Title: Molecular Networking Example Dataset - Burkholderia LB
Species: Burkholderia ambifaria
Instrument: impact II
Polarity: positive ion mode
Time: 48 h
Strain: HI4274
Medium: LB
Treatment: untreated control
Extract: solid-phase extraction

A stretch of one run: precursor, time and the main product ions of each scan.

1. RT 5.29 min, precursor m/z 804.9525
+++ [> 33 %]: 229.154, 530.297
++ [8–33 %]: 155.081, 302.150
+ [≤ 8 %]: 70.065, 200.139, 215.139, 274.154, 308.197, 326.207, 376.223, 399.201, 607.378, 638.349

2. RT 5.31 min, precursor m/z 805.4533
+++ [> 33 %]: 229.154, 530.296
++ [8–33 %]: 155.081, 230.157, 302.149
+ [≤ 8 %]: 70.064, 215.138, 274.156, 308.196, 325.187, 376.223, 399.204, 409.244, 638.350

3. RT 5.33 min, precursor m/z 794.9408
+++ [> 33 %]: 229.154, 530.296
++ [8–33 %]: 155.081, 302.149
+ [≤ 8 %]: 70.065, 245.128, 274.155, 284.140, 376.223, 399.203, 792.416

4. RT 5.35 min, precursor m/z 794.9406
+++ [> 33 %]: 229.154, 530.297
++ [8–33 %]: 155.081, 302.150
+ [≤ 8 %]: 120.081, 274.155, 284.139, 376.222, 399.202

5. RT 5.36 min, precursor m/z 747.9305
+++ [> 33 %]: 229.154, 530.296
++ [8–33 %]: 155.081, 230.157, 244.165, 302.150
+ [≤ 8 %]: 70.065, 127.086, 166.085, 183.149, 211.144, 215.139, 263.139, 284.139, 308.198, 326.171, 357.111, 376.223, 391.233, 409.244, 489.233, 638.347

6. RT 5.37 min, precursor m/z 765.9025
+++ [> 33 %]: 229.154, 530.297
++ [8–33 %]: 155.081, 230.158, 302.149, 337.223, 365.218, 594.325
+ [≤ 8 %]: 70.065, 120.080, 127.086, 183.149, 217.133, 233.128, 244.128, 245.128, 252.134, 261.123, 274.154, 284.139, 371.207, 376.223, 399.202, 440.250, 484.292, 512.286, 744.407, 763.469

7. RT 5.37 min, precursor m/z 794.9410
+++ [> 33 %]: 229.154, 530.296
++ [8–33 %]: 155.081, 302.149
+ [≤ 8 %]: 274.155, 376.223, 399.204, 792.418

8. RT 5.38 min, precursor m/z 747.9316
+++ [> 33 %]: 229.154, 530.297
++ [8–33 %]: 70.065, 155.081, 230.157, 244.166
+ [≤ 8 %]: 120.081, 127.086, 166.086, 183.149, 211.143, 261.123, 263.139, 274.154, 302.149, 308.197, 326.172, 360.193, 376.223, 391.236, 399.204, 489.235, 638.352

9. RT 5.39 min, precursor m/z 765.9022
+++ [> 33 %]: 229.154, 530.296
++ [8–33 %]: 155.081, 230.157, 302.149, 337.223, 365.218, 594.323
+ [≤ 8 %]: 70.065, 120.080, 127.086, 183.149, 211.144, 217.134, 233.128, 244.128, 245.129, 252.134, 261.123, 274.155, 284.139, 371.207, 376.223, 399.203, 408.190, 440.251, 512.285, 763.472

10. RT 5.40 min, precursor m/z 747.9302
+++ [> 33 %]: 229.154, 530.297
++ [8–33 %]: 155.081, 230.157, 244.165, 302.149
+ [≤ 8 %]: 70.065, 120.081, 127.086, 183.149, 211.143, 215.138, 263.139, 308.197, 326.170, 357.111, 376.223, 399.201, 489.233, 638.349

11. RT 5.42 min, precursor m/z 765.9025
+++ [> 33 %]: 229.154, 530.297
++ [8–33 %]: 155.081, 230.158, 302.150, 337.223, 365.218, 594.324
+ [≤ 8 %]: 70.065, 120.080, 127.086, 183.148, 211.144, 217.133, 233.128, 244.128, 261.123, 274.154, 284.138, 376.223, 399.202, 408.191, 440.250, 484.292, 512.287, 520.350, 744.409, 763.470

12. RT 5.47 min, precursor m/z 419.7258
+++ [> 33 %]: 70.065, 230.113
++ [8–33 %]: 155.081, 183.149, 217.133, 245.129, 365.218
+ [≤ 8 %]: 86.096, 127.086, 399.203

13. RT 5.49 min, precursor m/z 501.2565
+++ [> 33 %]: 230.113
++ [8–33 %]: 70.065, 155.081, 183.149, 213.087
+ [≤ 8 %]: 86.096, 120.080, 136.075, 217.133, 233.128, 245.128, 261.124, 301.191, 337.223, 365.218, 408.194, 435.229, 501.257

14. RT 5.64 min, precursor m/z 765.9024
+++ [> 33 %]: 229.154, 530.296
++ [8–33 %]: 155.081, 230.157, 302.150, 337.223, 365.218
+ [≤ 8 %]: 70.065, 183.148, 215.138, 244.165, 261.122, 376.223, 399.202, 408.191, 594.323, 747.336

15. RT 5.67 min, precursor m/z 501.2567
+++ [> 33 %]: 230.113
++ [8–33 %]: 70.065, 155.081, 183.148, 213.086, 231.116
+ [≤ 8 %]: 71.068, 120.080, 127.086, 133.060, 136.075, 204.138, 217.133, 233.128, 240.170, 245.128, 252.133, 261.122, 301.190, 337.223, 365.217, 387.204, 399.202, 408.191, 435.231, 501.257

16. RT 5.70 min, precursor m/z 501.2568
+++ [> 33 %]: 230.113
++ [8–33 %]: 70.065, 155.081, 213.086, 231.116
+ [≤ 8 %]: 71.068, 120.080, 127.086, 133.060, 136.075, 183.149, 204.138, 217.133, 233.128, 240.170, 245.128, 252.134, 261.123, 301.190, 329.186, 337.223, 365.218, 387.204, 399.202, 408.191, 435.230, 501.257

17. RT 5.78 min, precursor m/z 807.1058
+++ [> 33 %]: 215.139, 230.113, 709.403
++ [8–33 %]: 70.065, 316.186, 337.222, 365.220, 501.258, 527.279, 566.328, 594.324, 805.389
+ [≤ 8 %]: 211.144, 261.123, 383.230, 638.352

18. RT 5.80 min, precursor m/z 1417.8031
+++ [> 33 %]: 1417.803
+ [≤ 8 %]: 852.480, 1001.507

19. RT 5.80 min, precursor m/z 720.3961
+++ [> 33 %]: 720.395
++ [8–33 %]: 70.065, 215.139, 340.161, 453.247
+ [≤ 8 %]: 183.149, 226.119, 360.193

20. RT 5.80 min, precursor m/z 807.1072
+++ [> 33 %]: 215.139, 230.113, 709.404
++ [8–33 %]: 70.064, 316.187, 337.222, 365.217, 501.256, 527.280, 566.328
+ [≤ 8 %]: 183.147

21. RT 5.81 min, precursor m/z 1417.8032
+++ [> 33 %]: 1417.803
+ [≤ 8 %]: 566.329, 790.413, 852.482, 1001.508

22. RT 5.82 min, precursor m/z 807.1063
+++ [> 33 %]: 215.139, 230.113, 709.404
++ [8–33 %]: 70.065, 316.186, 337.223, 365.218, 501.257, 527.285, 566.329
+ [≤ 8 %]: 211.143

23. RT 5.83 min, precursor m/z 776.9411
+++ [> 33 %]: 229.154, 552.375
++ [8–33 %]: 183.148, 211.143, 324.228, 337.224, 365.218, 594.325
+ [≤ 8 %]: 70.065, 244.129

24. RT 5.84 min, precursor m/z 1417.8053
+++ [> 33 %]: 1417.804
+ [≤ 8 %]: 852.482, 1001.508

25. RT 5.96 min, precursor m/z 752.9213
+++ [> 33 %]: 215.139, 360.191, 653.360, 752.919
++ [8–33 %]: 70.065, 197.129, 226.119, 296.196, 316.187, 340.160, 395.264, 453.246
+ [≤ 8 %]: 169.133, 201.122, 230.113, 545.292

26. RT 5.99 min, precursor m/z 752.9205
+++ [> 33 %]: 215.139, 296.196, 360.191, 653.361, 752.920
++ [8–33 %]: 70.064, 197.128, 226.118, 316.188, 340.161, 395.264, 453.244
+ [≤ 8 %]: 101.071, 169.133, 230.113, 244.130, 425.251, 492.318, 540.277, 545.292, 638.351

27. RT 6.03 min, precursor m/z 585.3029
+++ [> 33 %]: 230.113
++ [8–33 %]: 70.065, 183.149, 244.130, 585.310
+ [≤ 8 %]: 133.061, 245.128, 337.222

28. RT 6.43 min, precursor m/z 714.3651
+++ [> 33 %]: 244.129
++ [8–33 %]: 147.076, 714.365
+ [≤ 8 %]: 70.065, 227.102, 337.223, 365.218, 712.416

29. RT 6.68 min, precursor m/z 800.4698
+++ [> 33 %]: 229.154, 244.129, 249.098, 362.181, 800.466
++ [8–33 %]: 70.065, 110.071, 147.076, 183.149, 221.103, 334.187, 440.250, 475.266
+ [≤ 8 %]: 308.196

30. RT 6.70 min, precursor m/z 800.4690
+++ [> 33 %]: 229.154, 244.129, 249.098, 362.182, 800.466
++ [8–33 %]: 70.065, 110.071, 147.076, 183.149, 211.144, 221.103, 230.157, 475.268
+ [≤ 8 %]: 308.197
